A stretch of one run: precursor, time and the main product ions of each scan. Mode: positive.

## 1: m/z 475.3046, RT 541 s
strong (>30%): 473.3441 475.3048

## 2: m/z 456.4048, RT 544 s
strong (>30%): 337.3096
medium (5-30%): 109.1000 338.3141 456.4040

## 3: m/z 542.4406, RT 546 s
strong (>30%): 185.1172 283.2636
medium (5-30%): 186.1218 284.2656 311.2878 542.4393
weak (<5%): 95.0872 285.2678

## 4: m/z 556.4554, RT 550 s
strong (>30%): 199.1334 283.2625
medium (5-30%): 187.1336 200.1360 284.2679 554.3776 556.4590

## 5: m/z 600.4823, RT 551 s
strong (>30%): 243.1579 283.2638
medium (5-30%): 229.1442 244.1607 284.2668 297.2716 600.4836
weak (<5%): 153.1273 245.1721 285.2708 309.2759

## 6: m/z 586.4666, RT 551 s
strong (>30%): 215.1281 283.2628
medium (5-30%): 125.0969 216.1321 284.2650 297.2807 586.4656

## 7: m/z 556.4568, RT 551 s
strong (>30%): 199.1336 283.2624
medium (5-30%): 200.1366 284.2656 556.4578
weak (<5%): 285.2705 471.2332 554.3630

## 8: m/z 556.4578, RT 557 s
strong (>30%): 199.1338 283.2639
medium (5-30%): 200.1371 284.2667 556.4559
weak (<5%): 109.1022 137.0986 173.1164 201.1389 255.2331 285.2708 311.2942

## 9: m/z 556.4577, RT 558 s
strong (>30%): 199.1338 283.2643
medium (5-30%): 200.1357 284.2669 556.4582
weak (<5%): 109.1024 173.1159 201.1394 285.2688 311.2944

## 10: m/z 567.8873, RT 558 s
strong (>30%): 133.0859 144.0783 177.1128 385.2534 491.2936

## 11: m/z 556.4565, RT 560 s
strong (>30%): 199.1334 283.2630
medium (5-30%): 200.1357 284.2656 556.4554
weak (<5%): 109.1019 173.1168 285.2699

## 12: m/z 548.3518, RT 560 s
strong (>30%): 548.3528
medium (5-30%): 133.0856 177.1116 545.3603
weak (<5%): 144.0780 333.1928 391.1748

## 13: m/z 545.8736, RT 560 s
strong (>30%): 133.0873 144.0761 166.0866 177.1116 188.1012 221.1407 289.1726 333.1864

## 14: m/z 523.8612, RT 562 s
strong (>30%): 133.0882 144.0780 177.1141 188.1063 221.1374 333.1887 377.2127 421.2454

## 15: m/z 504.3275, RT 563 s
strong (>30%): 504.3268
medium (5-30%): 144.0781 177.1111 501.3685 501.8258
weak (<5%): 115.9645 133.0864 233.0683 289.1646 333.1881 375.1964 502.3798

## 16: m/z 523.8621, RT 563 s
strong (>30%): 133.0865 177.1114 377.2152

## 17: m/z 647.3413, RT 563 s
strong (>30%): 647.3402
medium (5-30%): 527.3890
weak (<5%): 567.3829 645.4246

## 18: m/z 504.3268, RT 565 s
strong (>30%): 504.3272
medium (5-30%): 144.0764 177.1130 289.1677 333.1895 501.3124
weak (<5%): 221.1391 367.1906

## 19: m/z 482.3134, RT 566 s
strong (>30%): 482.3138
weak (<5%): 133.0855 177.1124 221.1366 289.1593 333.1844 479.2947 479.8106

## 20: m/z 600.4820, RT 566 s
strong (>30%): 215.1284 311.2945
medium (5-30%): 216.1309 312.2971 600.4814
weak (<5%): 97.1008 125.0971 153.0924 171.0994 213.1146 217.1364 283.2630 313.2997

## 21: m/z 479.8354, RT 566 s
strong (>30%): 133.0853 177.1115 333.1937 377.2162

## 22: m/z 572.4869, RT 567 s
strong (>30%): 187.1331 311.2941
medium (5-30%): 188.1358 199.1317 213.1521 283.2635 312.2953 313.2977 570.4791 572.4858
weak (<5%): 97.1031 284.2668 297.2786 570.8736

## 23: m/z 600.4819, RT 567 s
strong (>30%): 215.1278 311.2938 600.4802
medium (5-30%): 216.1309 312.2972
weak (<5%): 125.0963 171.1019 217.1324 283.2643 313.2975

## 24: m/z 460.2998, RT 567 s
strong (>30%): 460.2997
medium (5-30%): 177.1122 333.1841 457.2885 457.7929
weak (<5%): 133.0838 458.2997

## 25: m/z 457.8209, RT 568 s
strong (>30%): 133.0843 144.0775 166.0909 177.1104 218.1564 221.1403 251.0774 309.2793 333.1807 421.2399 437.2362

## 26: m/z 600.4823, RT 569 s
strong (>30%): 215.1278 311.2943
medium (5-30%): 216.1310 312.2972 600.4807
weak (<5%): 125.0958 197.1142 313.2979

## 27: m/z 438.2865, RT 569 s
strong (>30%): 438.2847
medium (5-30%): 133.0829 435.7886

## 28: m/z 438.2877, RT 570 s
strong (>30%): 438.2864
medium (5-30%): 435.2720 435.7840

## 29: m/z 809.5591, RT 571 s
strong (>30%): 809.5602

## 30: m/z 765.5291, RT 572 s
strong (>30%): 765.5308

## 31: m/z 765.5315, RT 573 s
strong (>30%): 765.5316

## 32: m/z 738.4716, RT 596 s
strong (>30%): 738.4734
medium (5-30%): 144.0777 311.2950 377.2114 734.7780 735.1190 735.5208 736.5250

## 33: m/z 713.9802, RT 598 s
strong (>30%): 133.0873 177.1138 311.2924 421.2448
medium (5-30%): 117.0921 144.0793 166.0887 188.1051 221.1369 289.1616 377.2125 471.3173

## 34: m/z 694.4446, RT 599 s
strong (>30%): 694.4467
medium (5-30%): 133.0866 177.1121 311.2937 691.4942 692.4963
weak (<5%): 144.0764 166.0886 309.2796 312.2957 690.7542 691.0891 691.4265

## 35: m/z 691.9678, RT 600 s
strong (>30%): 311.2940 690.0903 690.4200
medium (5-30%): 117.0905 133.0869 144.0766 166.0905 177.1115 188.1017 221.1419 232.1292 309.2741 312.3020 333.1909 421.2447 515.3453

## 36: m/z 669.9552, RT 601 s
strong (>30%): 311.2932
medium (5-30%): 133.0876 144.0757 166.0901 177.1110 221.1394 283.2624 312.2966 333.1878 377.2160 479.2397 485.3615 640.3770 657.3553

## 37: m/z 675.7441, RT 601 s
strong (>30%): 311.2940 672.4338 672.9343 673.4396 675.7439
medium (5-30%): 144.0785 166.0918 177.1105 312.2971 377.2152 421.2421 673.9359

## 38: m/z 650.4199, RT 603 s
strong (>30%): 647.4675 648.4724 650.4206
weak (<5%): 133.0860 144.0772 177.1111 311.2950 333.1859 377.2169

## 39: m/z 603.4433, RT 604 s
strong (>30%): 603.4436
weak (<5%): 311.2900

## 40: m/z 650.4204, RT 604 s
strong (>30%): 647.4703 648.4696 650.4208
medium (5-30%): 133.0854 166.0893 311.2954
weak (<5%): 177.1117 647.3927

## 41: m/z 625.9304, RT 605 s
strong (>30%): 133.0850 166.0918 177.1106 188.1055 210.1151 311.2945
medium (5-30%): 144.0768 232.1297 312.2905 333.1874 377.2139 385.2427 419.2262 457.3027

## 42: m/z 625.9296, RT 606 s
strong (>30%): 133.0847 177.1124 283.2605 311.2950 377.2207
medium (5-30%): 166.0905 188.1033 284.2701 312.2959 333.1902 611.3104

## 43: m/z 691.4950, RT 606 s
strong (>30%): 691.4974
medium (5-30%): 309.2859

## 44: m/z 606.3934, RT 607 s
strong (>30%): 603.4436 604.4467 606.3939
medium (5-30%): 133.0874 177.1130
weak (<5%): 144.0772 166.0889 188.1027 283.2598 333.1926 377.2101 421.2395 551.3149

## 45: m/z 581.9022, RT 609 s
strong (>30%): 144.0764 177.1107 199.1292 283.2634 311.2957
medium (5-30%): 133.0882 146.0949 166.0902 312.2973 377.2147 419.2295 421.2415

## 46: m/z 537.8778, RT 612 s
strong (>30%): 133.0882 144.0772 166.0890 177.1123 221.1378 283.2595 333.1918
medium (5-30%): 178.1138 188.1022 377.2096 421.2352 463.2520 525.2938

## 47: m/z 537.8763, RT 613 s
strong (>30%): 133.0864 144.0783 177.1120 183.1397 377.2091
medium (5-30%): 166.0930

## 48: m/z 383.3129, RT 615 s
strong (>30%): 383.3135
medium (5-30%): 214.2520
weak (<5%): 338.3765 368.3906

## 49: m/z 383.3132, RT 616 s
strong (>30%): 383.3127
medium (5-30%): 214.2539
weak (<5%): 368.3882

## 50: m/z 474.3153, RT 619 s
strong (>30%): 339.3264 471.3636 472.3677 474.3171
medium (5-30%): 333.1932

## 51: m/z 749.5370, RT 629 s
strong (>30%): 749.5386
medium (5-30%): 177.1158

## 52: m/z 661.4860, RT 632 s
strong (>30%): 661.4871
weak (<5%): 134.0917

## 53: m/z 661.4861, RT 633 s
strong (>30%): 661.4863

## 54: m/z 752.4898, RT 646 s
strong (>30%): 752.4895
medium (5-30%): 133.0852 177.1115 377.2033
weak (<5%): 144.0767 166.0887 750.0156

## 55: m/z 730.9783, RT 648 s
strong (>30%): 730.9755
medium (5-30%): 133.0874 144.0752 166.0921
weak (<5%): 177.1134

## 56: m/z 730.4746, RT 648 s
strong (>30%): 730.4758
medium (5-30%): 166.0927 177.1146 188.1038 333.1887 377.2070

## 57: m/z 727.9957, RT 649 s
strong (>30%): 133.0861 144.0760 166.0869 177.1120 210.1118

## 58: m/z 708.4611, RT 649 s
strong (>30%): 708.4628
medium (5-30%): 133.0881 144.0767 166.0906 177.1125 333.1875 377.2123
weak (<5%): 210.1129

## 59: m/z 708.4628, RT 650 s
strong (>30%): 708.4627
medium (5-30%): 133.0856 144.0773 377.2158
weak (<5%): 166.0912 167.0950 177.1141 188.1065 221.1407 265.1652 333.1823 421.2349

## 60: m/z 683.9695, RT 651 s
strong (>30%): 133.0823 144.0760 166.0883 177.1140 188.1024 210.1172 221.1421 232.1234 377.2060 507.2748

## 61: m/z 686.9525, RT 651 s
strong (>30%): 686.9484
medium (5-30%): 133.0874 144.0751 177.1115 377.2134
weak (<5%): 188.1007 333.1808 421.2439

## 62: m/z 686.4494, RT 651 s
strong (>30%): 686.4484
weak (<5%): 133.0869 144.0759 166.0901 177.1100 189.1032 210.1128 221.1410 333.1878 377.2198 419.2207 485.3342

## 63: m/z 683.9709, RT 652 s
strong (>30%): 133.0875 144.0769 166.0884 177.1128 221.1378 421.2503
medium (5-30%): 134.0887 169.1956 188.1029 210.1202 287.1412 333.1926 375.1959 377.2162 419.2259 523.2800 551.3008

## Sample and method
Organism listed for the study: Homo sapiens
Mass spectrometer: maXis
Sample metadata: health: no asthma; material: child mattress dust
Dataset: Mattress Dust
